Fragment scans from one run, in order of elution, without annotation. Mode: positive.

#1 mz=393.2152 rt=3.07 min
- strong [above 25% of base peak]: 382.2184 382.7209 133.0855 390.7314 391.2317
- weak [below 25%]: 241.1336 383.2214 252.1260 219.1220 285.1591

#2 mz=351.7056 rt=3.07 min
- strong [above 25% of base peak]: 340.7081 133.0849 188.1017 210.1150 177.1108 232.1279 166.0888 351.7008 144.0755 341.2126

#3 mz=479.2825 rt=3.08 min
- strong [above 25% of base peak]: 468.2518 468.7525 477.2658 133.0833 243.1210 317.1743 476.2392 283.1728 476.7712 287.1469

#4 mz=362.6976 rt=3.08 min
- strong [above 25% of base peak]: 362.6931 133.0850 177.1104 351.6989 221.1372 199.1239 155.0976 265.1618
- weak [below 25%]: 352.2011 351.1983

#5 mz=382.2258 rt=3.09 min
- strong [above 25% of base peak]: 373.2127 133.0852 373.7147 263.1483 241.1350 219.1216
- weak [below 25%]: 177.1108 285.1599 210.1149 374.2159

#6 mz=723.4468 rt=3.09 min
- strong [above 25% of base peak]: 723.4370 133.0847 177.1101
- weak [below 25%]: 397.2392 720.4029 221.1383 175.0994 353.2166 591.3542 309.1945

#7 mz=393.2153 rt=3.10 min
- strong [above 25% of base peak]: 382.2191 382.7196 383.2239
- weak [below 25%]: 391.2338 133.0849 390.7312 252.1250 391.1948 241.1343 285.1568

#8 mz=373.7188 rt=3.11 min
- strong [above 25% of base peak]: 211.1679 362.7222 254.1403 210.1157 133.0849
- weak [below 25%]: 193.1566 188.1031 232.1296 166.0891 177.1111

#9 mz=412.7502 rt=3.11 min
- strong [above 25% of base peak]: 404.2303 404.7325
- weak [below 25%]: 133.0836 405.2358 177.1109 318.1621 392.1844 230.1106 274.1346 382.2139

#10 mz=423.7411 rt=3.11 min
- strong [above 25% of base peak]: 415.2224 415.7250
- weak [below 25%]: 413.2473 412.7459 404.2306 133.0849 404.7339 274.1383 177.1107 413.7497

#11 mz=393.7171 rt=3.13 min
- strong [above 25% of base peak]: 393.7122 382.7173 392.1915 382.2184 274.1383 383.2207 390.7323 391.2335 133.0850 252.1268

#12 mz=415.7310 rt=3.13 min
- strong [above 25% of base peak]: 404.7333 133.0846 404.2313 413.2471 405.2358 412.7454 274.1373 296.1539 413.7491 230.1103

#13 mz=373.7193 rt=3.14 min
- strong [above 25% of base peak]: 133.0847 362.7218 188.1017 254.1405 177.1107 166.0894 210.1157 232.1290 362.2196 371.2352

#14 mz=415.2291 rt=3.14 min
- strong [above 25% of base peak]: 404.2318 404.7342 413.2473 412.7449 133.0840
- weak [below 25%]: 274.1391 241.1334 405.2345 263.1469 393.2066

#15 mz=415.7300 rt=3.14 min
- strong [above 25% of base peak]: 415.7246 404.7328 404.2335 133.0847 274.1390 413.2463 405.2353 393.2072 252.1264 413.7462

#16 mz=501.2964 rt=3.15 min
- strong [above 25% of base peak]: 501.2899 490.2688
- weak [below 25%]: 490.7732 498.7802 491.2725 498.2456 287.1447 499.2816 338.1944 239.1469

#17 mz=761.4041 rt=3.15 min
- strong [above 25% of base peak]: 761.3942
- weak [below 25%]: 177.1085 133.0863 613.3512 522.2674 759.3854 305.1530 759.6564 243.1255 182.0674

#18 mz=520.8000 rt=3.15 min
- strong [above 25% of base peak]: 512.2809 509.8001 512.7840 510.3046 501.2892
- weak [below 25%]: 393.2096 133.0858 518.3124 501.7887 287.1465

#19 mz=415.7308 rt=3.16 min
- strong [above 25% of base peak]: 415.7248 404.7333 404.2318 133.0853 252.1254 405.2359 412.7445 230.1118 274.1385
- weak [below 25%]: 177.1105

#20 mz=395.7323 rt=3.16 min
- strong [above 25% of base peak]: 133.0849 210.1145 384.2333 384.7349 177.1116 188.1023 221.1354 393.2466 385.2361 232.1286

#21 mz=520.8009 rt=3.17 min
- strong [above 25% of base peak]: 512.2812 512.7834 509.8028 510.3055 518.3167 133.0856 501.2867
- weak [below 25%]: 510.8001 426.2416 513.2791

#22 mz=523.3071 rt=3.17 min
- strong [above 25% of base peak]: 523.2994 512.2797 520.7878
- weak [below 25%]: 520.2609 512.7828 521.2859 513.2833 133.0851 393.2100 239.1443

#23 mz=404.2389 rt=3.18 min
- strong [above 25% of base peak]: 395.2246 133.0851 241.1345 263.1480 285.1612 177.1115 395.7263 219.1217 307.1740
- weak [below 25%]: 197.1089

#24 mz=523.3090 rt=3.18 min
- strong [above 25% of base peak]: 523.3026 512.2811
- weak [below 25%]: 512.7821 520.7917 133.0853 521.2932 520.2610 521.7955 513.2799 195.1203

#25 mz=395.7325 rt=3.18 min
- strong [above 25% of base peak]: 384.7371 133.0855 395.7274 384.2341 232.1278 188.1022 177.1112 392.7458 254.1405 393.2491

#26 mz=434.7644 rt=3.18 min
- strong [above 25% of base peak]: 434.7591 426.2443 426.7464
- weak [below 25%]: 133.0842 285.1593 307.1743 241.1328 427.2465 263.1476 296.1511

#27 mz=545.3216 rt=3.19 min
- strong [above 25% of base peak]: 534.2937 542.8054 534.7946 543.3060 542.2757 535.2963 543.8093
- weak [below 25%]: 133.0873 349.1765 305.1527

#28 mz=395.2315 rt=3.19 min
- strong [above 25% of base peak]: 395.2256 384.2347 133.0847 384.7361 392.7479 177.1111 393.2476 221.1366
- weak [below 25%]: 232.1280 188.1017

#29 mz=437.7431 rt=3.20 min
- strong [above 25% of base peak]: 426.2438 133.0849 434.7578 426.7458 435.7606 435.2590 427.2448 177.1117 252.1252 274.1393

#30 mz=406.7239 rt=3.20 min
- strong [above 25% of base peak]: 395.2247 395.7266 396.2287 404.7353 404.2362 133.0849
- weak [below 25%]: 403.7355 177.1115 254.1430 188.1015

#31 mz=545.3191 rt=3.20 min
- strong [above 25% of base peak]: 534.2945 542.8058 543.3090 534.7942 542.2770 543.8114
- weak [below 25%]: 133.0854 481.2607 181.0471 535.3001

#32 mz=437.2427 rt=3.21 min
- strong [above 25% of base peak]: 426.2444 426.7473 434.7580 435.2592 133.0852 296.1522 427.2472
- weak [below 25%]: 252.1261 177.1109 274.1378

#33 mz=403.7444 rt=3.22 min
- strong [above 25% of base peak]: 395.2248 133.0853 177.1117 221.1372 395.7261 384.2339 243.1493 392.7456 199.1248 265.1639

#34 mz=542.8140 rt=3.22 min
- strong [above 25% of base peak]: 534.2938 540.3277 531.8161 534.7954 532.3174 523.3013
- weak [below 25%]: 133.0851 535.2963 393.2083 540.8307

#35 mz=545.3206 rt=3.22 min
- strong [above 25% of base peak]: 545.3138 542.8031 534.2938 543.3075
- weak [below 25%]: 534.7938 133.0838 542.2802 535.2944 543.8123 543.5557

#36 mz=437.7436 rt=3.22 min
- strong [above 25% of base peak]: 437.7381 426.2446 426.7465 133.0851 434.7585 435.2592 435.7613 427.2480
- weak [below 25%]: 296.1522 274.1394

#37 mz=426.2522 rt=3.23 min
- strong [above 25% of base peak]: 426.2464 133.0852 417.2392
- weak [below 25%]: 263.1483 241.1354 417.7410 285.1617 177.1114 307.1753 219.1218

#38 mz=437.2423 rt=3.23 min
- strong [above 25% of base peak]: 437.2360 426.2457 434.7586 426.7477 435.2594 133.0846
- weak [below 25%]: 427.2485 274.1391 263.1462 177.1111

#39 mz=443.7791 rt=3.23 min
- strong [above 25% of base peak]: 437.2358 434.7585 435.2606 437.7382 426.2455
- weak [below 25%]: 233.0766 438.2383 426.7462 133.0854 435.7607

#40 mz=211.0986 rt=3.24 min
- strong [above 25% of base peak]: 149.0590 105.0321 150.0608
- weak [below 25%]: 106.0348 128.0480 123.0414 181.0924 125.0599 138.0657 109.0673

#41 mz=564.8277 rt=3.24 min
- strong [above 25% of base peak]: 556.3079 556.8096 553.8315 562.3411 554.3311 562.8458 133.0845
- weak [below 25%]: 554.8320 545.3156 557.3085

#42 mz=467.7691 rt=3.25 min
- strong [above 25% of base peak]: 459.2502 459.7506 456.7703 465.2845 457.2727
- weak [below 25%]: 448.2570 465.7862 133.0841 460.2533 457.7716

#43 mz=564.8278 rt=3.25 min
- strong [above 25% of base peak]: 556.3063 553.8293 556.8078 554.3301 562.8425 562.3416 133.0852
- weak [below 25%]: 545.3165 557.3116 554.8304

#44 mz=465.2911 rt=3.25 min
- strong [above 25% of base peak]: 456.7719 459.2498 465.2855 457.2722 459.7522 448.2566
- weak [below 25%]: 457.7743 133.0840 448.7614 177.1113

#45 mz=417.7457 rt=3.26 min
- strong [above 25% of base peak]: 133.0853 417.7397 406.2487 406.7492 177.1113 414.7610 232.1277 254.1411 210.1151 276.1538

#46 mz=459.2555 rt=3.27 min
- strong [above 25% of base peak]: 459.2488 456.7725 448.2575 457.2719 133.0850 448.7589
- weak [below 25%]: 177.1110 274.1392 263.1483 241.1345

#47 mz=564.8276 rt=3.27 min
- strong [above 25% of base peak]: 556.3057 562.3411 556.8109 553.8301 133.0847 562.8432
- weak [below 25%]: 554.3304 437.2323 545.3188 177.1107

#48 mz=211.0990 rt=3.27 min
- strong [above 25% of base peak]: 149.0587 105.0328
- weak [below 25%]: 150.0623 106.0347 192.1314 107.0831 207.0433 106.0569 128.0592 109.1005

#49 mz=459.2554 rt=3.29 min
- strong [above 25% of base peak]: 459.2493 456.7714 133.0852 448.2563 457.2735 448.7585
- weak [below 25%]: 177.1109 296.1507 318.1651 252.1236

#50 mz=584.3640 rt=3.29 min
- strong [above 25% of base peak]: 584.3569 578.3202 575.8427 578.8220 576.3439 133.0849
- weak [below 25%]: 393.2083 437.2343 567.3315 579.3225

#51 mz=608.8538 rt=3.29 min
- strong [above 25% of base peak]: 608.8451 606.8707 606.3667 600.3339 133.0850 600.8334 597.8591
- weak [below 25%]: 598.3591 598.8533 393.2089

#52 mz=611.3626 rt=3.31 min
- strong [above 25% of base peak]: 609.3445 608.8446 600.3318 609.8451 608.3144 600.8348 133.0842
- weak [below 25%]: 601.3369 177.1104 349.1820

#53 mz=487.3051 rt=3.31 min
- strong [above 25% of base peak]: 478.7853 481.2615 487.2982 479.2850 481.7635
- weak [below 25%]: 479.7859 470.2721 133.0854 482.2678 177.1107

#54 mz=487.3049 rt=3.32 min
- strong [above 25% of base peak]: 487.2979 478.7841 481.2612 479.2848 481.7630
- weak [below 25%]: 470.2695 479.7887 133.0849 482.2658 470.7722

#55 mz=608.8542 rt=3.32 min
- strong [above 25% of base peak]: 608.8454 600.3328 606.3676 606.8705 597.8558 600.8358
- weak [below 25%]: 598.3591 133.0853 598.8585 393.2065

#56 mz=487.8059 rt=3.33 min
- strong [above 25% of base peak]: 478.7851 481.2625 479.2839 481.7615
- weak [below 25%]: 470.2703 470.7727 479.7874 482.2663 133.0849 437.2338

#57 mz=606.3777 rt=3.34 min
- strong [above 25% of base peak]: 597.8550 600.3331 598.3594 600.8375 133.0849 393.2070 481.2632 349.1832
- weak [below 25%]: 598.8614 437.2349

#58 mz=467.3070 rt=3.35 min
- strong [above 25% of base peak]: 458.7859 461.2652 459.2885 461.7666 450.2723
- weak [below 25%]: 133.0851 459.7848 456.7723 177.1108 459.2495

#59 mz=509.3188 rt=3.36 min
- strong [above 25% of base peak]: 509.3116 500.7971 503.2754 501.2988
- weak [below 25%]: 503.7780 492.2810 133.0854 501.7983 492.7874 481.2629

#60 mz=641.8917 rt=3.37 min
- strong [above 25% of base peak]: 641.8824
- weak [below 25%]: 633.3658 133.0851 638.8460 481.2610 633.8707 349.1802 305.1569 638.3166 639.3329

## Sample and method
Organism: Homo sapiens
Acquired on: maXis
Preparation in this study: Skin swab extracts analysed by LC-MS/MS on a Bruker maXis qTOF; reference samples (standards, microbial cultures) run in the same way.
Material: skin swab
Title: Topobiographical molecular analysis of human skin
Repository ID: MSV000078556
